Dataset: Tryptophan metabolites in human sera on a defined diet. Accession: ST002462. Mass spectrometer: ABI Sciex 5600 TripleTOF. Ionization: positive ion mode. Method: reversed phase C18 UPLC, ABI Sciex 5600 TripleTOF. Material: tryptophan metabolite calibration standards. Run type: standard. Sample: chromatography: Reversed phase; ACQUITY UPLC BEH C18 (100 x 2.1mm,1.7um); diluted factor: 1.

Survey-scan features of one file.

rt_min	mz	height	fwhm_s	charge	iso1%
5.64	191.957	2.0e2	23	-	-
5.64	242.285	2.0e2	12	-	-
5.64	199.120	1.8e2	9	-	-
5.64	212.905	1.7e2	23	-	-
5.64	178.143	1.7e2	14	-	-
5.64	103.964	1.7e2	23	-	-
5.64	171.097	1.6e2	41	-	-
5.64	119.967	1.6e2	21	-	-
5.64	153.143	1.3e2	28	-	-
5.64	99.052	1.3e2	18	-	-
5.64	121.077	1.3e2	12	-	-
5.64	149.074	1.3e2	14	-	-
5.64	182.100	1.2e2	16	-	-
5.64	135.941	1.2e2	21	-	-
5.64	172.115	1.1e2	37	-	-
5.64	116.081	1.1e2	23	-	-
5.64	218.950	1.1e2	21	-	-
5.64	53.847	1.1e2	101	-	-
5.64	170.100	1.1e2	30	-	-
5.64	148.991	1.1e2	12	-	-
5.64	111.090	1.1e2	28	-	-
5.64	305.194	1.0e2	37	-	-
5.64	141.999	9.9e1	14	-	-
5.64	243.997	9.8e1	32	-	-
5.64	167.094	9.7e1	18	-	-
5.64	275.196	9.7e1	18	-	-
5.64	146.948	9.6e1	60	-	-
5.64	148.949	9.1e1	53	-	-
5.64	116.938	9.0e1	99	-	-
5.64	224.094	8.7e1	25	-	-
5.64	175.057	8.3e1	28	-	-
5.64	147.966	8.1e1	28	-	-
5.64	135.009	7.7e1	25	-	-
5.64	180.084	7.3e1	23	-	-
5.64	186.133	6.8e1	14	-	-
5.64	174.095	5.5e1	30	-	-
5.68	113.071	8.5e1	21	-	-
5.68	86.103	8.2e1	16	-	-
5.68	72.086	6.6e1	11	-	-
5.68	132.015	6.1e1	67	-	-
5.68	74.066	6.1e1	136	-	-
5.68	88.082	4.5e1	25	-	-
5.71	218.892	1.9e2	44	-	-
5.71	137.110	1.7e2	18	-	-
5.71	102.963	1.7e2	18	-	-
5.71	140.976	1.5e2	23	-	-
5.71	279.193	1.5e2	18	-	-
5.71	145.049	1.4e2	11	-	-
5.71	147.058	1.3e2	18	-	-
5.71	102.022	1.3e2	32	-	-
5.71	151.127	1.3e2	34	-	-
5.71	139.977	1.0e2	25	-	-
5.71	191.126	1.0e2	28	-	-
5.71	260.968	1.0e2	28	-	-
5.71	120.092	9.2e1	14	-	-
5.71	185.944	9.1e1	53	-	-
5.71	185.174	9.0e1	21	-	-
5.71	384.347	7.0e1	18	-	-
5.71	173.977	6.4e1	23	-	-
5.71	143.121	6.4e1	30	-	-
5.71	109.038	4.6e1	21	-	-
5.75	109.076	1.1e2	30	-	-
5.75	393.349	9.1e1	37	-	-
5.75	367.345	8.5e1	18	-	-
5.75	56.945	7.9e1	16	-	-
5.75	219.923	7.0e1	25	-	-
5.75	125.071	6.4e1	60	-	-
5.75	71.054	5.3e1	34	-	-
5.75	281.083	5.0e1	18	-	-
5.75	85.035	5.0e1	37	-	-
5.79	158.098	1.7e2	37	-	-
5.79	135.094	1.2e2	18	-	-
5.79	95.058	9.7e1	14	-	-
5.79	119.098	7.2e1	60	-	-
5.83	279.126	1.7e2	32	-	-
5.83	246.889	1.2e2	30	-	-
5.83	142.101	6.8e1	28	-	-
5.83	155.125	5.9e1	23	-	-
5.87	392.339	1.4e2	32	-	-
5.87	187.002	1.0e2	18	-	-
5.91	207.973	6.7e1	12	-	-
5.94	247.920	1.9e2	23	-	-
5.94	271.293	9.2e1	23	-	-
5.94	176.989	8.7e1	21	-	-
5.98	171.117	1.1e2	32	-	-
5.98	116.936	6.3e1	23	-	-
5.98	126.102	5.2e1	14	-	-
6.02	155.098	1.3e2	23	-	-
6.02	133.962	3.7e1	21	-	-
6.06	70.996	1.5e2	120	-	-
6.06	135.058	1.2e2	21	-	-
6.06	140.978	1.1e2	21	-	-
6.06	183.120	9.0e1	25	-	-
6.06	167.098	7.3e1	16	-	-
6.06	151.092	5.5e1	41	-	-
6.06	96.669	4.9e1	16	-	-
6.06	123.128	4.8e1	16	-	-
6.06	53.942	4.3e1	41	-	-
6.10	197.102	2.2e2	14	-	-
6.10	194.139	2.1e2	44	-	-
6.10	141.996	2.0e2	14	-	-
6.10	104.016	1.9e2	9	-	-
6.10	141.106	1.7e2	16	-	-
6.10	132.977	1.7e2	9	-	-
6.10	169.107	1.5e2	30	-	-
6.10	148.995	1.3e2	11	-	-
6.10	165.108	1.2e2	32	-	-
6.10	98.068	1.2e2	11	-	-
6.10	139.053	1.2e2	32	-	-
6.10	214.920	1.1e2	37	-	-
6.10	118.976	1.0e2	16	-	-
6.10	199.191	7.4e1	21	-	-
6.10	100.121	6.3e1	11	-	-
6.10	163.091	5.0e1	30	-	-
6.10	77.947	4.6e1	23	-	-
6.14	262.887	1.9e2	41	-	-
6.14	355.114	1.1e2	18	-	-
6.14	143.048	9.3e1	46	-	-
6.14	178.142	8.2e1	18	-	-
6.14	201.031	8.1e1	62	-	-
6.14	199.117	7.3e1	21	-	-
6.14	171.169	6.3e1	28	-	-
6.14	132.115	5.5e1	37	-	-
6.14	161.981	4.6e1	14	-	-
6.17	195.142	1.5e2	18	-	-
6.17	186.004	1.4e2	14	-	-
6.17	230.129	1.2e2	16	-	-
6.17	383.344	1.1e2	18	-	-
6.17	209.967	1.0e2	25	-	-
6.17	218.133	8.8e1	18	-	-
6.17	127.086	8.1e1	16	-	-
6.17	144.997	7.1e1	37	-	-
6.17	174.096	5.4e1	25	-	-
6.17	160.079	5.3e1	14	-	-
6.25	188.033	1.4e2	21	-	-
6.25	196.907	1.4e2	25	-	-
6.25	184.115	1.3e2	21	-	-
6.25	133.112	7.8e1	30	-	-
6.25	160.148	6.8e1	18	-	-
6.25	150.041	6.4e1	39	-	-
6.25	88.083	6.4e1	37	-	-
6.29	160.114	5.8e1	23	-	-
6.33	111.126	6.2e1	44	-	-
6.37	171.099	1.1e2	39	-	-
6.40	204.067	1.4e2	21	-	-
6.40	113.117	1.4e2	18	-	-
6.40	155.092	1.3e2	16	-	-
6.40	157.100	1.2e2	41	-	-
6.40	158.482	1.2e2	28	-	-
6.40	241.912	1.2e2	55	-	-
6.40	246.891	1.1e2	32	-	-
6.40	139.977	1.1e2	23	-	-
6.40	75.050	5.0e1	60	-	-
6.44	215.152	1.3e2	14	-	-
6.44	199.133	9.2e1	30	-	-
6.44	146.947	8.0e1	32	-	-
6.44	74.065	7.4e1	23	-	-
6.44	84.088	4.5e1	41	-	-
6.48	209.140	1.6e2	16	-	-
6.48	183.124	1.5e2	37	-	-
6.48	153.108	1.4e2	39	-	-
6.48	211.119	1.1e2	32	-	-
6.48	148.949	1.0e2	23	-	-
6.48	149.075	1.0e2	25	-	-
6.48	127.979	1.0e2	14	-	-
6.48	221.178	9.5e1	28	-	-
6.48	172.118	7.6e1	37	-	-
6.48	142.100	7.2e1	14	-	-
6.48	267.022	6.9e1	18	-	-
6.48	108.054	6.4e1	80	-	-
6.48	219.922	5.9e1	14	-	-
6.52	121.113	1.5e2	21	-	-
6.52	245.915	1.1e2	46	-	-
6.52	144.974	6.9e1	44	-	-
6.52	235.233	4.7e1	25	-	-
6.56	245.882	2.3e2	23	-	-
6.56	196.935	2.2e2	23	-	-
6.56	108.090	1.9e2	23	-	-
6.56	134.082	1.9e2	18	-	-
6.56	119.968	1.8e2	12	-	-
6.56	158.134	1.8e2	9	-	-
6.56	341.137	1.7e2	21	-	-
6.56	184.906	1.7e2	18	-	-
6.56	215.997	1.6e2	18	-	-
6.56	133.943	1.6e2	23	-	-
6.56	212.907	1.4e2	23	-	-
6.56	187.081	1.4e2	34	-	-
6.56	195.141	1.3e2	12	-	-
6.56	139.054	1.3e2	21	-	-
6.56	251.154	1.2e2	14	-	-
6.56	230.917	1.1e2	25	-	-
6.56	383.345	1.1e2	18	-	-
6.56	156.082	1.0e2	18	-	-
6.56	137.075	1.0e2	23	-	-
6.56	260.966	9.0e1	28	-	-
6.56	268.136	8.4e1	14	-	-
6.56	187.978	7.7e1	44	-	-
6.56	138.069	7.7e1	18	-	-
6.56	95.058	7.3e1	32	-	-
6.56	153.143	6.9e1	21	-	-
6.56	207.197	6.0e1	23	-	-
6.60	107.059	4.9e1	21	-	-
6.63	126.068	2.3e2	21	-	-
6.63	259.920	2.2e2	14	-	-
6.63	206.046	2.2e2	18	-	-
6.63	234.117	2.1e2	9	-	-
6.63	353.360	2.0e2	30	-	-
6.63	223.933	2.0e2	11	-	-
6.63	313.184	1.9e2	30	-	-
6.63	187.999	1.9e2	11	-	-
6.63	185.135	1.8e2	14	-	-
6.63	147.128	1.5e2	23	-	-
6.63	176.993	1.5e2	30	-	-
6.63	143.948	1.3e2	28	-	-
6.63	166.103	1.1e2	30	-	-
6.63	122.092	1.1e2	23	-	-
6.63	123.108	9.1e1	28	-	-
6.63	253.942	8.7e1	23	-	-
6.63	170.113	7.1e1	14	-	-
6.63	192.970	5.7e1	14	-	-
6.67	151.091	8.8e1	11	-	-
6.67	179.003	8.5e1	32	-	-
6.67	271.297	8.5e1	34	-	-
6.67	129.966	8.5e1	39	-	-
6.67	161.113	7.0e1	23	-	-
6.71	167.123	1.2e2	48	-	-
6.71	199.192	9.2e1	28	-	-
6.71	173.998	8.6e1	46	-	-
6.71	145.049	8.2e1	28	-	-
6.75	109.111	2.3e2	18	-	-
6.75	145.065	1.2e2	9	-	-
6.75	113.071	6.1e1	25	-	-
6.75	229.243	4.4e1	18	-	-
6.75	132.002	2.7e1	18	-	-
6.83	185.002	6.9e1	23	-	-
6.83	56.015	5.6e1	41	-	-
6.83	133.112	4.3e1	14	-	-
6.86	83.946	1.4e2	23	-	-
6.86	109.075	1.2e2	23	-	-
6.86	179.124	1.1e2	25	-	-
6.86	202.129	1.1e2	64	-	-
6.86	84.952	1.0e2	41	-	-
6.86	137.978	7.6e1	51	-	-
6.90	186.135	4.3e1	18	-	-
6.94	225.940	9.2e1	21	-	-
6.94	137.109	7.2e1	21	-	-
6.94	144.009	7.1e1	14	-	-
6.94	131.944	5.9e1	25	-	-
6.98	274.202	1.8e2	18	-	-
6.98	172.011	1.2e2	9	-	-
6.98	185.110	8.2e1	21	-	-
6.98	214.920	7.9e1	14	-	-
6.98	152.087	7.8e1	21	-	-
6.98	221.140	7.5e1	18	-	-
6.98	185.005	7.4e1	16	-	-
6.98	135.942	5.5e1	25	-	-
6.98	195.971	4.6e1	16	-	-
7.02	301.183	1.7e2	23	-	-
7.02	223.193	1.7e2	9	-	-
7.02	165.106	1.4e2	14	-	-
7.02	143.096	1.1e2	25	-	-
7.02	245.911	9.4e1	16	-	-
7.02	183.950	9.1e1	21	-	-
7.02	235.017	8.5e1	14	-	-
7.02	197.116	7.9e1	21	-	-
7.02	86.948	7.3e1	53	-	-
7.06	136.089	1.2e2	18	-	-
7.06	104.964	1.0e2	44	-	-
7.06	147.057	5.4e1	25	-	-
7.06	88.119	5.0e1	41	-	-
7.06	81.023	4.7e1	23	-	-
7.06	70.070	4.6e1	32	-	-
7.09	102.964	2.2e2	11	-	-
7.09	151.127	2.2e2	14	-	-
7.09	225.282	2.1e2	14	-	-
7.09	99.957	2.0e2	9	-	-
7.09	383.346	1.9e2	18	-	-
7.09	167.091	1.9e2	11	-	-
7.09	244.918	1.8e2	11	-	-
7.09	155.018	1.8e2	28	-	-
7.09	130.099	1.7e2	14	-	-
7.09	136.126	1.7e2	18	-	-
7.09	132.975	1.7e2	16	-	-
7.09	133.040	1.6e2	18	-	-
7.09	116.937	1.5e2	11	-	-
7.09	148.950	1.3e2	25	-	-
7.09	246.890	1.3e2	21	-	-
7.09	241.096	1.3e2	18	-	-
7.09	207.126	1.2e2	11	-	-
7.09	135.131	1.2e2	21	-	-
7.09	193.106	1.2e2	23	-	-
7.09	178.142	1.2e2	44	-	-
7.09	144.998	1.1e2	37	-	-
7.09	86.105	1.1e2	14	-	-
7.09	209.107	1.0e2	28	-	-
7.09	177.076	9.2e1	21	-	-
7.09	147.966	8.4e1	18	-	-
7.09	305.192	8.1e1	18	-	-
7.09	230.917	7.9e1	28	-	-
7.09	113.950	7.4e1	21	-	-
7.09	156.907	7.2e1	18	-	-
7.09	111.127	6.1e1	16	-	-
7.13	105.943	3.5e1	21	-	-
7.17	193.987	4.9e1	21	-	-
7.17	81.059	4.2e1	32	-	-
7.21	141.107	6.0e1	16	-	-
7.21	116.082	4.2e1	14	-	-
7.25	151.092	2.1e2	23	-	-
7.25	225.118	1.6e2	14	-	-
7.25	186.240	1.5e2	14	-	-
7.25	140.987	1.5e2	18	-	-
7.25	123.110	1.4e2	9	-	-
7.25	186.006	1.3e2	71	-	-
7.25	81.076	9.7e1	32	-	-
7.25	57.938	9.4e1	87	-	-
7.29	72.086	6.2e1	80	-	-
7.29	237.197	5.8e1	28	-	-
7.32	156.082	4.8e1	18	-	-
7.36	120.091	2.1e2	9	-	-
7.36	140.977	8.1e1	25	-	-
7.36	132.115	7.1e1	41	-	-
7.36	200.095	5.8e1	18	-	-
7.36	87.051	4.8e1	74	-	-
7.40	147.080	9.3e1	18	-	-
7.44	128.085	1.1e2	18	-	-
7.44	160.977	9.1e1	57	-	-
7.48	171.119	2.3e2	37	-	-
7.48	218.892	2.1e2	14	-	-
7.48	203.075	2.0e2	41	-	-
7.48	260.918	1.9e2	11	-	-
7.48	217.885	1.9e2	67	-	-
7.48	172.011	1.7e2	32	-	-
7.48	141.998	1.6e2	46	-	-
7.48	181.142	1.6e2	16	-	-
7.48	195.121	1.5e2	14	-	-
7.48	239.264	1.5e2	16	-	-
7.48	234.120	1.5e2	32	-	-
7.48	251.120	1.5e2	14	-	-
7.48	132.078	1.5e2	69	-	-
7.48	393.347	1.4e2	7	-	-
7.48	197.934	1.4e2	14	-	-
7.48	135.057	1.4e2	57	-	-
7.48	182.100	1.3e2	9	-	-
7.48	115.098	1.3e2	16	-	-
7.48	141.105	1.3e2	11	-	-
7.48	215.996	1.2e2	37	-	-
7.48	245.109	1.2e2	9	-	-
7.48	137.111	1.1e2	11	-	-
7.48	175.059	9.9e1	7	-	-
7.48	111.091	9.1e1	23	-	-
7.48	223.933	8.8e1	32	-	-
7.48	139.089	8.8e1	25	-	-
7.48	219.923	8.8e1	18	-	-
7.48	131.941	8.2e1	7	-	-
7.48	162.990	7.1e1	14	-	-
7.48	159.129	5.9e1	23	-	-
7.48	53.943	5.9e1	23	-	-
7.52	146.075	2.0e2	9	-	-
7.52	251.155	1.1e2	32	-	-
7.52	246.894	9.7e1	18	-	-
7.52	143.121	6.8e1	28	-	-
7.55	119.098	7.9e1	41	-	-
7.55	195.969	7.6e1	12	-	-
7.55	184.981	6.0e1	32	-	-
7.55	188.113	4.2e1	18	-	-
7.59	371.363	1.1e2	21	-	-
7.59	179.126	9.4e1	41	-	-
7.63	241.138	1.7e2	18	-	-
7.63	276.938	1.4e2	16	-	-
7.63	165.108	1.2e2	37	-	-
7.63	245.884	1.0e2	16	-	-
7.63	131.963	7.4e1	53	-	-
7.63	172.151	6.2e1	23	-	-
7.63	249.178	5.9e1	18	-	-
7.63	176.109	5.6e1	9	-	-
7.67	68.998	9.9e1	71	-	-
7.67	101.067	9.9e1	41	-	-
7.67	79.005	9.8e1	78	-	-
7.67	201.032	8.5e1	60	-	-
7.67	74.065	7.1e1	78	-	-
7.67	163.129	6.3e1	32	-	-
7.71	153.107	2.2e2	18	-	-
7.71	138.001	2.1e2	16	-	-
7.71	125.978	2.0e2	16	-	-
7.71	209.965	1.9e2	7	-	-
7.71	153.071	1.9e2	28	-	-
7.71	181.952	1.8e2	32	-	-
7.71	99.957	1.8e2	32	-	-
7.71	155.124	1.6e2	18	-	-
7.71	103.965	1.6e2	14	-	-
7.71	147.129	1.5e2	30	-	-
7.71	110.019	1.4e2	78	-	-
7.71	156.118	1.4e2	16	-	-
7.71	179.098	1.3e2	14	-	-
7.71	123.090	1.3e2	16	-	-
7.71	141.105	1.3e2	9	-	-
7.71	100.084	1.2e2	51	-	-
7.71	197.139	1.2e2	51	-	-
7.71	251.213	1.2e2	21	-	-
7.71	121.039	1.2e2	14	-	-
